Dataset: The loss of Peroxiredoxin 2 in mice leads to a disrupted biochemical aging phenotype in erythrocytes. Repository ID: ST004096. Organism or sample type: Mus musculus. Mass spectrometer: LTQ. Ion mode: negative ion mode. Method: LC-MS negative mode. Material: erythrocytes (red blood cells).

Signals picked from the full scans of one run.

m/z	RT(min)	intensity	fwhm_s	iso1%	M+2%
369.7	6.37	1.1e3	2	-	-
432.9	6.37	1.1e3	3	-	-
815.7	6.37	1.1e3	4	-	-
496.5	6.37	1.0e3	3	-	-
364.2	6.38	6.6e3	17	-	-
210.1	6.38	3.6e3	7	-	-
338.3	6.38	3.2e3	7	-	-
396.2	6.38	1.8e3	2	-	-
348.1	6.38	1.8e3	2	-	-
263.1	6.38	1.6e3	3	-	-
639.6	6.38	1.5e3	2	52	-
468.6	6.38	1.4e3	3	-	-
513.6	6.38	1.4e3	3	-	-
692.6	6.38	1.3e3	4	-	-
415.2	6.38	1.3e3	3	-	-
449.7	6.38	1.3e3	8	-	-
890.9	6.38	1.2e3	1	-	-
403.6	6.38	1.1e3	3	-	-
602.5	6.38	1.1e3	3	-	-
300.3	6.39	4.2e3	9	-	-
418.0	6.39	3.0e3	2	-	-
278.2	6.39	2.8e3	2	-	-
451.7	6.39	2.6e3	3	-	-
397.7	6.39	2.2e3	2	-	-
325.3	6.39	2.0e3	3	-	-
390.7	6.39	1.9e3	2	-	-
426.5	6.39	1.5e3	5	-	-
345.8	6.39	1.4e3	5	-	-
463.8	6.39	1.2e3	3	-	-
437.6	6.39	1.1e3	6	-	-
393.3	6.39	1.1e3	5	-	-
613.9	6.39	1.0e3	2	-	-
212.2	6.40	5.5e3	4	-	-
275.0	6.40	4.2e3	8	25	-
245.1	6.40	4.1e3	13	-	-
331.4	6.40	2.0e3	3	-	-
288.6	6.40	1.7e3	3	-	-
337.2	6.40	1.4e3	8	-	-
796.2	6.40	1.2e3	3	-	-
367.3	6.40	1.2e3	5	-	-
366.3	6.40	1.1e3	3	-	-
120.3	6.40	5.8e3	17	-	-
482.6	6.40	1.8e3	3	-	-
435.6	6.40	1.7e3	3	-	-
439.5	6.40	1.7e3	3	-	-
302.0	6.40	1.5e3	3	-	-
446.6	6.40	1.5e3	4	-	-
758.2	6.40	1.5e3	3	-	-
331.7	6.40	1.4e3	4	-	-
476.2	6.40	1.4e3	3	-	-
428.7	6.40	1.3e3	4	-	-
405.9	6.40	1.2e3	2	-	-
534.8	6.40	1.2e3	3	-	-
512.7	6.40	1.1e3	5	-	-
340.5	6.40	1.1e3	3	-	-
490.9	6.40	1.0e3	5	-	-
474.7	6.41	1.7e3	5	-	-
296.3	6.41	1.5e3	5	-	-
543.5	6.41	1.4e3	4	-	-
241.2	6.42	1.2e4	15	-	-
286.5	6.42	5.2e3	14	-	-
315.3	6.42	4.8e3	7	-	-
201.2	6.42	4.2e3	13	-	-
329.3	6.42	4.0e3	3	-	-
299.2	6.42	3.2e3	9	-	-
407.0	6.42	3.1e3	2	-	-
462.1	6.42	2.7e3	4	-	-
376.9	6.42	2.6e3	2	36	-
237.1	6.42	2.3e3	9	-	-
110.2	6.42	1.8e3	9	-	-
576.0	6.42	1.5e3	3	-	-
475.6	6.42	1.5e3	6	-	-
441.6	6.42	1.3e3	4	-	-
531.5	6.42	1.3e3	3	-	-
510.6	6.42	1.2e3	2	-	-
728.2	6.42	1.1e3	3	-	-
454.3	6.42	1.1e3	3	-	-
464.6	6.42	1.0e3	2	-	-
466.1	6.42	1.0e3	4	-	-
424.0	6.42	9.9e2	5	-	-
195.0	6.43	1.1e4	5	-	-
119.1	6.43	8.5e3	51	-	-
148.2	6.43	5.2e3	13	-	-
301.2	6.43	3.3e3	9	-	-
176.1	6.43	3.2e3	13	-	-
416.6	6.43	2.9e3	2	-	-
444.1	6.43	2.4e3	3	-	-
236.2	6.43	2.2e3	10	-	-
498.4	6.43	1.6e3	2	-	-
342.6	6.43	1.6e3	3	-	-
436.4	6.43	1.6e3	3	-	-
434.3	6.43	1.6e3	6	-	-
564.4	6.43	1.5e3	5	-	-
309.2	6.43	1.5e3	5	-	-
341.1	6.43	1.1e3	3	-	-
162.2	6.43	5.9e3	39	-	-
160.2	6.43	4.5e3	19	-	-
111.1	6.43	3.7e3	8	-	-
379.5	6.43	3.5e3	2	-	-
270.3	6.43	2.8e3	6	-	-
